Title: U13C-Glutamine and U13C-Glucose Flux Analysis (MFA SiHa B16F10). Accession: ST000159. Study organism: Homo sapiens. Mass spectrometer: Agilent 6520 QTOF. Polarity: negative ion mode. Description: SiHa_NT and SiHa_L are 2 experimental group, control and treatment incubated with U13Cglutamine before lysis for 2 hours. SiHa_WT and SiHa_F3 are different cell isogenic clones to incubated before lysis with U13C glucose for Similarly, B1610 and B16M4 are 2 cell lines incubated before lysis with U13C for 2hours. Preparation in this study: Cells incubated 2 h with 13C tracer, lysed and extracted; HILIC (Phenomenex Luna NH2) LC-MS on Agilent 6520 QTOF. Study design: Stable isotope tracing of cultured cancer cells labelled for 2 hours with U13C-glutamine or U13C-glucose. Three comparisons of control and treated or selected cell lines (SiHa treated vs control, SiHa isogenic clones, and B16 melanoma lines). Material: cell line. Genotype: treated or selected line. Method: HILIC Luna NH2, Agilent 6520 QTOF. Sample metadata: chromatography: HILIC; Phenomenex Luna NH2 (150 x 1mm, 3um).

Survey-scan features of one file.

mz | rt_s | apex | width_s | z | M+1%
289.073 | 594 | 1.2e3 | 11 | - | -
401.004 | 594 | 1.1e3 | 38 | - | -
232.923 | 595 | 2.4e3 | 44 | - | -
982.994 | 595 | 2.4e3 | 63 | - | -
846.566 | 596 | 1.6e3 | 13 | - | -
444.135 | 596 | 1.4e3 | 27 | - | -
781.569 | 597 | 2.6e3 | 83 | - | -
314.904 | 597 | 2.1e3 | 42 | 1 | 27
260.917 | 597 | 1.9e3 | 44 | - | -
326.035 | 597 | 1.4e3 | 18 | - | -
369.240 | 598 | 2.3e3 | 47 | 1 | 26
415.173 | 598 | 1.4e3 | 18 | - | -
195.036 | 598 | 1.3e3 | 17 | - | -
220.064 | 598 | 1.1e3 | 22 | - | -
332.915 | 599 | 3.2e3 | 41 | - | -
271.156 | 599 | 1.2e3 | 16 | - | -
316.068 | 600 | 1.4e3 | 13 | - | -
821.574 | 600 | 1.1e3 | 6 | - | -
391.123 | 601 | 1.5e3 | 24 | - | -
306.070 | 601 | 1.4e3 | 30 | - | -
431.175 | 601 | 1.3e3 | 26 | - | -
846.579 | 601 | 1.2e3 | 9 | - | -
486.242 | 601 | 1.2e3 | 22 | - | -
958.972 | 602 | 2.2e3 | 45 | - | -
806.582 | 602 | 1.8e3 | 65 | - | -
364.123 | 602 | 1.2e3 | 67 | - | -
275.052 | 602 | 1.1e3 | 7 | - | -
217.117 | 603 | 2.3e3 | 12 | - | -
392.959 | 603 | 1.7e3 | 25 | - | -
395.969 | 604 | 1.8e3 | 28 | - | -
286.929 | 604 | 1.3e3 | 12 | - | -
343.099 | 604 | 1.2e3 | 26 | - | -
373.129 | 604 | 1.1e3 | 22 | - | -
810.558 | 605 | 1.8e3 | 80 | 1 | 53
337.077 | 605 | 1.1e3 | 23 | - | -
242.078 | 606 | 1.8e3 | 22 | - | -
390.122 | 606 | 1.7e3 | 12 | - | -
306.066 | 606 | 1.4e3 | 7 | - | -
289.951 | 606 | 1.3e3 | 10 | - | -
274.985 | 606 | 1.1e3 | 13 | - | -
312.091 | 607 | 3.5e3 | 14 | 1 | 35
272.000 | 607 | 2.4e3 | 8 | - | -
196.008 | 607 | 2.1e3 | 22 | - | -
290.072 | 607 | 1.5e3 | 16 | - | -
229.031 | 607 | 1.3e3 | 17 | - | -
238.065 | 607 | 1.1e3 | 18 | - | -
309.082 | 608 | 3.3e3 | 14 | 1 | 24
272.987 | 608 | 2.9e3 | 20 | - | -
192.998 | 608 | 1.8e3 | 20 | - | -
524.294 | 608 | 1.1e3 | 17 | - | -
148.990 | 609 | 3.7e3 | 13 | - | -
299.048 | 609 | 2.9e3 | 9 | - | -
252.086 | 609 | 1.9e3 | 12 | - | -
311.090 | 609 | 1.8e3 | 10 | - | -
522.281 | 609 | 1.6e3 | 18 | 1 | 42
135.045 | 609 | 1.6e3 | 14 | - | -
290.994 | 609 | 1.5e3 | 16 | - | -
846.567 | 609 | 1.4e3 | 15 | 1 | 46
253.046 | 609 | 1.3e3 | 8 | - | -
405.971 | 609 | 1.3e3 | 7 | - | -
199.068 | 609 | 1.2e3 | 12 | - | -
288.072 | 610 | 2.2e3 | 16 | - | -
114.024 | 610 | 2.0e3 | 13 | - | -
269.978 | 610 | 1.8e3 | 27 | - | -
283.089 | 610 | 1.6e3 | 13 | - | -
130.052 | 610 | 1.5e3 | 18 | - | -
164.040 | 610 | 1.5e3 | 8 | - | -
405.073 | 610 | 1.3e3 | 16 | - | -
92.034 | 610 | 1.3e3 | 23 | - | -
337.086 | 610 | 1.2e3 | 13 | - | -
226.025 | 611 | 3.0e3 | 15 | - | -
225.087 | 611 | 2.4e3 | 11 | - | -
222.013 | 611 | 2.4e3 | 11 | - | -
116.034 | 611 | 2.0e3 | 14 | - | -
291.097 | 611 | 1.6e3 | 11 | - | -
129.018 | 611 | 1.3e3 | 5 | - | -
300.989 | 611 | 1.3e3 | 12 | - | -
421.100 | 611 | 1.2e3 | 11 | - | -
282.078 | 612 | 3.6e3 | 13 | - | -
117.034 | 612 | 3.2e3 | 14 | - | -
304.071 | 612 | 2.7e3 | 11 | - | -
225.083 | 612 | 2.4e3 | 11 | - | -
137.035 | 612 | 1.8e3 | 27 | - | -
1010.027 | 612 | 1.6e3 | 16 | - | -
1013.036 | 612 | 1.6e3 | 15 | - | -
437.168 | 612 | 1.5e3 | 4 | - | -
316.059 | 612 | 1.4e3 | 6 | - | -
281.080 | 612 | 1.4e3 | 13 | - | -
279.068 | 613 | 3.5e3 | 15 | - | -
226.088 | 613 | 3.2e3 | 17 | - | -
304.065 | 613 | 3.1e3 | 33 | - | -
423.104 | 613 | 2.5e3 | 12 | - | -
89.025 | 613 | 1.1e3 | 17 | - | -
422.102 | 614 | 2.4e3 | 23 | - | -
315.118 | 614 | 1.4e3 | 9 | - | -
149.054 | 614 | 1.4e3 | 14 | - | -
288.985 | 615 | 3.7e3 | 17 | - | -
318.131 | 615 | 1.5e3 | 6 | - | -
408.081 | 615 | 1.4e3 | 19 | 1 | 33
287.986 | 615 | 1.3e3 | 20 | - | -
316.119 | 616 | 3.3e3 | 15 | - | -
290.996 | 616 | 1.2e3 | 15 | - | -
319.131 | 617 | 3.3e3 | 15 | - | -
257.080 | 617 | 1.1e3 | 17 | - | -
88.041 | 620 | 3.4e3 | 18 | - | -
289.062 | 620 | 1.4e3 | 12 | - | -
276.061 | 621 | 3.1e3 | 18 | - | -
445.198 | 621 | 1.9e3 | 12 | - | -
400.053 | 621 | 1.9e3 | 13 | - | -
391.105 | 621 | 1.9e3 | 20 | - | -
144.030 | 622 | 1.2e3 | 13 | - | -
140.011 | 624 | 2.0e3 | 32 | - | -
465.172 | 624 | 1.3e3 | 32 | - | -
804.605 | 626 | 2.3e3 | 31 | - | -
232.924 | 626 | 1.7e3 | 7 | - | -
389.120 | 626 | 1.2e3 | 13 | - | -
192.068 | 627 | 1.5e3 | 28 | - | -
157.123 | 628 | 1.4e3 | 114 | - | -
230.917 | 629 | 1.4e3 | 25 | - | -
152.938 | 629 | 1.4e3 | 7 | - | -
185.993 | 629 | 1.2e3 | 15 | - | -
345.090 | 630 | 2.1e3 | 23 | - | -
288.067 | 630 | 1.5e3 | 18 | - | -
331.109 | 631 | 2.0e3 | 26 | - | -
832.609 | 631 | 1.5e3 | 33 | 1 | 58
274.050 | 632 | 1.9e3 | 15 | - | -
234.003 | 632 | 1.2e3 | 18 | - | -
347.091 | 632 | 1.1e3 | 25 | - | -
248.972 | 633 | 2.7e3 | 91 | - | -
325.029 | 633 | 2.2e3 | 27 | - | -
156.948 | 633 | 1.1e3 | 7 | - | -
255.232 | 634 | 2.3e3 | 160 | - | -
327.026 | 634 | 1.3e3 | 7 | - | -
443.137 | 634 | 1.3e3 | 8 | - | -
155.947 | 634 | 1.2e3 | 15 | - | -
152.939 | 635 | 1.8e3 | 23 | - | -
253.019 | 635 | 1.1e3 | 15 | - | -
635.210 | 636 | 1.3e3 | 40 | 1 | 40
286.910 | 637 | 1.6e3 | 20 | - | -
275.107 | 637 | 1.4e3 | 21 | - | -
314.926 | 637 | 1.2e3 | 11 | - | -
289.065 | 638 | 2.0e3 | 36 | - | -
254.906 | 638 | 1.6e3 | 19 | - | -
155.946 | 638 | 1.3e3 | 34 | - | -
174.955 | 639 | 1.9e3 | 53 | - | -
336.907 | 640 | 1.9e3 | 36 | - | -
188.939 | 640 | 1.7e3 | 21 | - | -
396.870 | 640 | 1.1e3 | 10 | - | -
156.950 | 641 | 1.4e3 | 21 | - | -
233.923 | 643 | 1.3e3 | 19 | - | -
171.028 | 643 | 1.1e3 | 15 | - | -
292.890 | 644 | 1.7e3 | 21 | - | -
339.040 | 644 | 1.5e3 | 17 | - | -
352.859 | 644 | 1.3e3 | 17 | - | -
236.064 | 645 | 3.0e3 | 40 | - | -
116.035 | 646 | 2.6e3 | 21 | - | -
198.966 | 646 | 2.5e3 | 68 | - | -
287.141 | 646 | 1.9e3 | 26 | - | -
263.013 | 648 | 2.9e3 | 6 | - | -
118.050 | 648 | 2.5e3 | 21 | - | -
168.027 | 648 | 1.6e3 | 15 | - | -
211.076 | 648 | 1.3e3 | 8 | - | -
249.035 | 649 | 1.5e3 | 13 | - | -
380.931 | 649 | 1.2e3 | 19 | - | -
222.935 | 649 | 1.1e3 | 31 | - | -
74.026 | 650 | 2.6e3 | 20 | - | -
258.047 | 650 | 2.1e3 | 36 | - | -
92.035 | 650 | 1.4e3 | 9 | - | -
89.025 | 650 | 1.2e3 | 10 | - | -
228.048 | 651 | 2.7e3 | 16 | - | -
358.889 | 651 | 2.3e3 | 18 | - | -
304.938 | 651 | 1.3e3 | 29 | - | -
178.982 | 651 | 1.1e3 | 32 | - | -
418.915 | 652 | 2.1e3 | 14 | - | -
258.050 | 652 | 2.1e3 | 9 | - | -
386.943 | 652 | 1.8e3 | 6 | - | -
340.049 | 652 | 1.6e3 | 37 | - | -
221.053 | 652 | 1.6e3 | 20 | - | -
320.969 | 652 | 1.3e3 | 16 | - | -
204.005 | 652 | 1.1e3 | 21 | - | -
396.949 | 653 | 1.2e3 | 10 | - | -
336.961 | 654 | 1.8e3 | 50 | - | -
272.108 | 654 | 1.2e3 | 6 | - | -
578.836 | 654 | 1.2e3 | 10 | - | -
443.131 | 655 | 2.4e3 | 25 | - | -
171.027 | 655 | 1.1e3 | 28 | - | -
373.012 | 656 | 1.3e3 | 11 | - | -
118.970 | 657 | 2.3e3 | 56 | - | -
280.134 | 658 | 1.5e3 | 22 | - | -
200.055 | 658 | 1.2e3 | 26 | - | -
257.048 | 659 | 2.7e3 | 44 | - | -
411.988 | 659 | 2.0e3 | 13 | - | -
451.158 | 659 | 1.4e3 | 36 | - | -
211.072 | 659 | 1.4e3 | 10 | - | -
704.845 | 659 | 1.2e3 | 8 | - | -
320.973 | 660 | 1.5e3 | 16 | - | -
644.836 | 662 | 1.1e3 | 15 | - | -
272.113 | 663 | 2.1e3 | 14 | - | -
706.838 | 663 | 1.2e3 | 24 | - | -
183.006 | 663 | 1.2e3 | 44 | - | -
